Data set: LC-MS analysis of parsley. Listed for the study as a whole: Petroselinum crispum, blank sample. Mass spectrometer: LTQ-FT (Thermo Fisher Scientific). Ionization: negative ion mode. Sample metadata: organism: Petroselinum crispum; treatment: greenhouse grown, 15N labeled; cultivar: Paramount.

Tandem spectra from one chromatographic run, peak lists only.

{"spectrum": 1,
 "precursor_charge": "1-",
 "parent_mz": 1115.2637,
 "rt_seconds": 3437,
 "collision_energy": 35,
 "peak_list": {"1071.1638": 49,"1039.4441": 18,"1027.0122": 100,"939.6660": 28,"938.7451": 18,"919.5198": 23,"759.4307": 32,"757.3846": 59,"533.5905": 75}}

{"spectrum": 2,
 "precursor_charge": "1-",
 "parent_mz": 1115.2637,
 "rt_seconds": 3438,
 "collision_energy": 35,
 "peak_list": {"1097.6028": 47,"1071.8953": 77,"506.7769": 36,"432.2259": 100}}

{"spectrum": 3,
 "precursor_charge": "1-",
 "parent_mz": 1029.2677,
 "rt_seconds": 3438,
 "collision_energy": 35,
 "peak_list": {"985.2264": 100,"984.5935": 6,"967.4299": 5,"943.1915": 2,"677.3485": 3,"417.1591": 2,"403.2552": 3}}

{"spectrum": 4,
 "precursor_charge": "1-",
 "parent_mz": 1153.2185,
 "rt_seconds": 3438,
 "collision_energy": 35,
 "peak_list": {"1109.0343": 35,"1064.9585": 100,"1047.1670": 45,"556.9742": 28,"551.0267": 52,"465.5102": 23}}

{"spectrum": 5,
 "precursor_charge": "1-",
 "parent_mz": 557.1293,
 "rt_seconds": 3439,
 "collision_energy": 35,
 "peak_list": {"513.1199": 100,"471.2049": 4,"349.2377": 2}}

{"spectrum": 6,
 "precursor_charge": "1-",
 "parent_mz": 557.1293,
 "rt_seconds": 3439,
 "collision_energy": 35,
 "peak_list": {"514.2397": 3,"513.1495": 100,"471.2587": 3}}

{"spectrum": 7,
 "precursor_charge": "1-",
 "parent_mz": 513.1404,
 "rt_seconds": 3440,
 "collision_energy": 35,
 "peak_list": {"469.1921": 37,"367.1873": 3,"349.0919": 100,"325.1786": 7,"187.1115": 2,"163.0154": 46}}

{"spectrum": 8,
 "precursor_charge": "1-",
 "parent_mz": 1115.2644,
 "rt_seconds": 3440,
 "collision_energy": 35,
 "peak_list": {"1099.5608": 9,"1085.3926": 7,"1073.4836": 38,"1072.5575": 18,"1071.1099": 9,"1067.3066": 40,"1029.0748": 100,"1028.1704": 6,"971.4574": 32,"865.0179": 12,"807.3628": 9,"779.3163": 9,"750.4572": 7,"361.2980": 15}}

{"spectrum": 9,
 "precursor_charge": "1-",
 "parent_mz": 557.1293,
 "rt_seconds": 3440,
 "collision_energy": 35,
 "peak_list": {"515.1281": 100,"514.4267": 22,"513.3458": 10,"473.2123": 3}}

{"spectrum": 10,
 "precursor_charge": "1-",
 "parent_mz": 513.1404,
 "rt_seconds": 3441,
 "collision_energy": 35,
 "peak_list": {"469.1423": 33,"367.1683": 2,"349.1024": 100,"325.1969": 5,"163.0897": 44}}

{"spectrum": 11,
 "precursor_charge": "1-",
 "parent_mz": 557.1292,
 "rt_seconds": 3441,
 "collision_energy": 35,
 "peak_list": {"513.1520": 100,"471.2279": 2}}

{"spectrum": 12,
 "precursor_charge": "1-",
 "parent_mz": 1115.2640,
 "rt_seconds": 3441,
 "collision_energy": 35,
 "peak_list": {"1099.5612": 7,"1094.9280": 7,"1072.7524": 98,"1057.4250": 10,"1033.3877": 17,"1029.6755": 23,"1029.0095": 100,"1013.2749": 42,"989.2388": 7,"983.6066": 11,"941.2109": 22,"572.4047": 8,"548.9245": 9}}

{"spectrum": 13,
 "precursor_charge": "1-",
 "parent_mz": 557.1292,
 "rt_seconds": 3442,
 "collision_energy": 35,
 "peak_list": {"515.1509": 100,"514.3289": 19,"513.0991": 8,"473.2259": 3}}

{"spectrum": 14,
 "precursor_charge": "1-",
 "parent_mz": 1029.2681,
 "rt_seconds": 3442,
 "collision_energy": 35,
 "peak_list": {"986.2302": 100,"957.7527": 19,"906.1370": 27,"509.3834": 26,"472.1234": 14}}

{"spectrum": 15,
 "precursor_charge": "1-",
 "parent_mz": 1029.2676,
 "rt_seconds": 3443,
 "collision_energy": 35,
 "peak_list": {"1012.4628": 14,"986.0503": 100,"940.1750": 5,"934.2665": 12,"910.3689": 31,"907.1206": 12,"899.3824": 6,"843.9309": 8,"826.7401": 8,"691.3160": 7,"660.8688": 5,"598.5647": 5,"501.4318": 5,"473.4661": 9}}

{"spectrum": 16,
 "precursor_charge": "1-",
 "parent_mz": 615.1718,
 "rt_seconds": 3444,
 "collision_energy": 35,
 "peak_list": {"572.1670": 9,"570.1402": 3,"556.1837": 3,"554.2253": 20,"553.3510": 5,"528.1510": 2,"514.1669": 31,"513.1461": 7,"510.2166": 26,"509.4217": 6,"472.0947": 90,"471.1599": 43,"470.1691": 100,"469.1438": 44,"452.2151": 13,"451.1629": 11,"428.1525": 49,"427.1620": 21,"426.0969": 10,"425.0844": 8,"390.2587": 5,"389.2513": 3,"350.2061": 7,"349.1627": 6,"326.1284": 5,"325.0778": 6,"308.1470": 9,"307.1847": 14,"305.1354": 2}}

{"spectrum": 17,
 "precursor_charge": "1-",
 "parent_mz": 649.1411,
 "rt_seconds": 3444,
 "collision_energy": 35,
 "peak_list": {"631.3105": 47,"630.6052": 17,"628.2084": 13,"621.9187": 7,"620.2906": 4,"619.2692": 4,"611.0928": 15,"605.1952": 100,"603.1690": 11,"601.2424": 4,"589.4462": 7,"586.4261": 7,"584.1249": 8,"573.2374": 12,"569.5607": 9,"565.1401": 18,"562.8950": 15,"558.4124": 5,"551.3227": 5,"547.2363": 98,"546.1625": 11,"529.2192": 13,"513.1514": 8,"503.0330": 7,"501.4755": 10,"484.0469": 8,"481.1174": 11,"473.2964": 7,"469.0681": 7,"426.9434": 16,"417.2942": 8,"355.1718": 5,"313.1794": 12,"299.2307": 7,"282.9498": 11,"269.0787": 6}}

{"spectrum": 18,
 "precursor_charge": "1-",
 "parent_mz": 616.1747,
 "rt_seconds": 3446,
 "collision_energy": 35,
 "peak_list": {"593.9210": 2,"584.6666": 3,"572.3331": 3,"571.6585": 5,"570.0887": 4,"562.6079": 3,"554.2220": 20,"553.4818": 4,"543.6588": 3,"528.2646": 2,"521.9758": 2,"514.1747": 26,"513.0014": 5,"510.3364": 24,"509.2816": 4,"472.2455": 92,"471.1699": 36,"470.1813": 100,"469.2236": 33,"452.2464": 20,"451.1606": 13,"428.1972": 41,"427.1760": 27,"426.1672": 8,"425.3161": 9,"390.2490": 3,"350.2164": 6,"349.0878": 5,"326.2693": 3,"325.1840": 6,"308.2245": 10,"307.1641": 11}}

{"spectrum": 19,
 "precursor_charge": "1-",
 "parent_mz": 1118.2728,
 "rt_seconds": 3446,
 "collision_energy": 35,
 "peak_list": {"1100.3387": 22,"1099.7308": 8,"1092.8634": 19,"1086.7710": 13,"1074.7183": 14,"1074.0592": 17,"1058.1428": 9,"1032.3510": 15,"1031.3209": 27,"1030.2178": 100,"941.5193": 17,"844.2957": 20,"809.9740": 7,"807.4784": 40,"792.6041": 51,"756.3827": 9,"570.1456": 20,"524.9254": 8,"449.7990": 25,"397.1399": 9}}

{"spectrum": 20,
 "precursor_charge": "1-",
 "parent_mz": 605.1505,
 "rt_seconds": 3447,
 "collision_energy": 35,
 "peak_list": {"563.1961": 48,"545.1230": 27,"473.1833": 32,"455.1031": 3,"443.1040": 6,"311.0503": 4,"269.0551": 100}}

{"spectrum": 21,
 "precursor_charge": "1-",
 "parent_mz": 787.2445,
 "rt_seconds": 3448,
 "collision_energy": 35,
 "peak_list": {"605.1698": 9,"587.1926": 100,"269.1743": 8}}

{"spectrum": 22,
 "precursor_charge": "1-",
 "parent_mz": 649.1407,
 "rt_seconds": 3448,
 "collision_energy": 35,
 "peak_list": {"631.4747": 9,"617.1823": 5,"613.1062": 4,"610.9244": 4,"606.2817": 8,"605.2272": 100,"604.4286": 8,"603.3770": 9,"589.2941": 6,"587.3426": 2,"563.3042": 2,"547.1526": 14,"546.1326": 17,"529.0027": 4,"487.1993": 2,"481.1923": 6,"417.2647": 6,"343.1982": 4}}

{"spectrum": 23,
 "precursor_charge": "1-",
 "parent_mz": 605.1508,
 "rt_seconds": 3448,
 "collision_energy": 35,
 "peak_list": {"563.1914": 59,"545.1627": 28,"473.1033": 31,"455.2001": 2,"443.2387": 6,"311.1534": 4,"269.0604": 100}}

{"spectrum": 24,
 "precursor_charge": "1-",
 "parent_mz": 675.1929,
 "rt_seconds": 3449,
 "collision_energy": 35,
 "peak_list": {"633.1828": 100,"615.2071": 12,"605.2170": 2,"587.2198": 75,"545.2597": 12,"527.2808": 3}}

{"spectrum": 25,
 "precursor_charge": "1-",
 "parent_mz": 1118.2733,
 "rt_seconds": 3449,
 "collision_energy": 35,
 "peak_list": {"1099.3032": 24,"1074.0651": 54,"1073.0972": 67,"1030.5114": 100,"1027.6425": 25,"988.4893": 32,"971.5177": 90,"962.6091": 20,"955.8926": 24,"955.2899": 20,"936.2634": 14,"919.2119": 32,"912.4175": 44,"842.1147": 15,"809.4614": 91,"687.1112": 22,"563.0845": 18,"549.2236": 45,"484.1357": 17}}

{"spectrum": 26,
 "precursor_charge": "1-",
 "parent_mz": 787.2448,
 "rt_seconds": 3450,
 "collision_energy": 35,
 "peak_list": {"605.1683": 9,"587.1791": 100,"269.1155": 8}}

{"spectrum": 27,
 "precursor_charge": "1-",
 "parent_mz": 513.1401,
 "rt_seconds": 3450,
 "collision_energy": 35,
 "peak_list": {"497.1476": 4,"492.8646": 3,"471.3183": 64,"470.2321": 7,"469.2468": 6,"369.1400": 5,"368.0941": 3,"351.1042": 100,"350.1440": 52,"349.1699": 34,"327.1640": 5,"326.1661": 6,"325.1957": 3,"165.0851": 15,"164.0757": 26,"162.9867": 42}}

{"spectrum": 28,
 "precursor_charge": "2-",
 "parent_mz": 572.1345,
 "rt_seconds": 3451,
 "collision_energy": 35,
 "peak_list": {"980.9729": 5,"674.2117": 5,"672.9990": 24,"631.2817": 4,"629.1804": 10,"606.3524": 14,"605.1656": 100,"588.1249": 3,"587.1895": 15,"551.2381": 5,"540.1064": 3,"539.0474": 22,"528.1053": 3,"527.0738": 5,"526.2805": 2,"525.1047": 4,"513.1812": 2,"495.1187": 6,"473.3199": 4,"472.1600": 7,"471.1084": 37,"469.3105": 3,"453.1666": 3,"427.1439": 7,"307.1057": 3,"269.1685": 3}}

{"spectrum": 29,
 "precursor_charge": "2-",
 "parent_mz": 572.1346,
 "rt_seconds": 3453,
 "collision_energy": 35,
 "peak_list": {"981.0043": 5,"674.1120": 3,"673.0921": 25,"631.1822": 5,"629.2853": 9,"606.1543": 11,"605.1822": 100,"588.2584": 2,"587.1536": 19,"563.2238": 2,"551.5408": 4,"549.9844": 2,"540.1082": 3,"539.0164": 22,"528.0203": 3,"527.0527": 6,"526.1694": 3,"525.0324": 4,"513.1559": 2,"495.1651": 8,"473.1996": 5,"472.2084": 5,"471.1499": 44,"428.2488": 3,"427.2955": 8,"307.0775": 4,"269.0225": 4}}

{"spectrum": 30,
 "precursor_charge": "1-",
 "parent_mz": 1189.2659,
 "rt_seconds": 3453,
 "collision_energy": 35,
 "peak_list": {"1153.4070": 2,"1145.0432": 100}}

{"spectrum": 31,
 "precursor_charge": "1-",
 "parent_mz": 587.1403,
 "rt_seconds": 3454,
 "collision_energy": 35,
 "peak_list": {"569.2269": 6,"564.5070": 13,"546.2646": 2,"545.1868": 77,"543.1514": 25,"542.5104": 3,"541.0211": 8,"527.2319": 19,"515.2748": 2,"487.1789": 13,"473.2143": 4,"367.1396": 3,"335.1164": 3,"323.0795": 4,"309.1779": 2,"283.1756": 7,"269.0311": 100,"267.9567": 9}}

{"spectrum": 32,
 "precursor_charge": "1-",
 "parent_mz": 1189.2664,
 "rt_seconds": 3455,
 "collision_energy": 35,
 "peak_list": {"1145.0994": 100}}

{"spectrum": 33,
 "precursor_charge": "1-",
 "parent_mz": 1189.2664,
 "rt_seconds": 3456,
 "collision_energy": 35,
 "peak_list": {"1171.9226": 3,"1146.0969": 100}}

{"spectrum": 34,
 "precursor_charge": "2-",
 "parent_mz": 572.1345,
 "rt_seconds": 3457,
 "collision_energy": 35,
 "peak_list": {"981.8250": 3,"980.9507": 3,"674.1465": 7,"673.0231": 24,"631.1611": 5,"630.2184": 2,"629.1795": 9,"606.1701": 25,"605.1821": 100,"588.2383": 4,"587.1465": 13,"551.3306": 5,"542.3765": 2,"540.1357": 6,"539.0104": 22,"513.0998": 2,"495.1028": 8,"473.2000": 5,"472.1198": 9,"471.1530": 38,"427.2284": 3,"307.1672": 4,"269.1152": 5}}

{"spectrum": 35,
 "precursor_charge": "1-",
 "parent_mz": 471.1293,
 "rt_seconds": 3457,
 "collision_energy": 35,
 "peak_list": {"427.1500": 31,"325.2031": 57,"307.0543": 100,"289.0484": 2,"163.0041": 56,"145.0620": 5}}

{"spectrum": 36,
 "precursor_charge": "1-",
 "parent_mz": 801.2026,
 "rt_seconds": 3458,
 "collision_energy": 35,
 "peak_list": {"783.1956": 100,"771.1417": 63,"665.2518": 16,"483.1758": 2,"285.1729": 3}}

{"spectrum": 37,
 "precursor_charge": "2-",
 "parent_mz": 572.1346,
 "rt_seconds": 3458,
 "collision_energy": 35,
 "peak_list": {"981.1213": 5,"674.1033": 7,"673.0530": 24,"631.2149": 6,"630.2027": 3,"629.2560": 7,"606.2226": 22,"605.2099": 100,"588.2313": 4,"587.1183": 15,"551.0037": 5,"540.1005": 5,"539.0695": 21,"513.3105": 3,"495.1032": 6,"473.1755": 4,"472.1038": 11,"471.1276": 37,"427.2509": 3,"269.2035": 4,"187.0158": 3}}

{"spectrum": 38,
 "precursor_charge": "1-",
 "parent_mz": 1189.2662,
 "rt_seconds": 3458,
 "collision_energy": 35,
 "peak_list": {"1171.9922": 2,"1146.5994": 4,"1145.9553": 100}}

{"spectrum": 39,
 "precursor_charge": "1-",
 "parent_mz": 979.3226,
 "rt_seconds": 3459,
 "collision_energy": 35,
 "peak_list": {"960.7011": 74,"947.4705": 27,"935.1793": 12,"932.8343": 60,"917.4401": 44,"827.4977": 11,"817.3282": 69,"815.3922": 16,"814.7673": 34,"783.2431": 19,"641.3300": 10,"625.3414": 9,"613.3860": 11,"591.6630": 27,"587.4034": 17,"563.6089": 11,"546.6856": 20,"545.2834": 100,"431.1178": 20,"383.3853": 18}}

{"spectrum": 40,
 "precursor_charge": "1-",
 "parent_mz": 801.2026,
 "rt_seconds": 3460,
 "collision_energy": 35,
 "peak_list": {"783.1606": 100,"771.1783": 65,"665.2183": 18,"483.1346": 2,"285.1321": 4}}
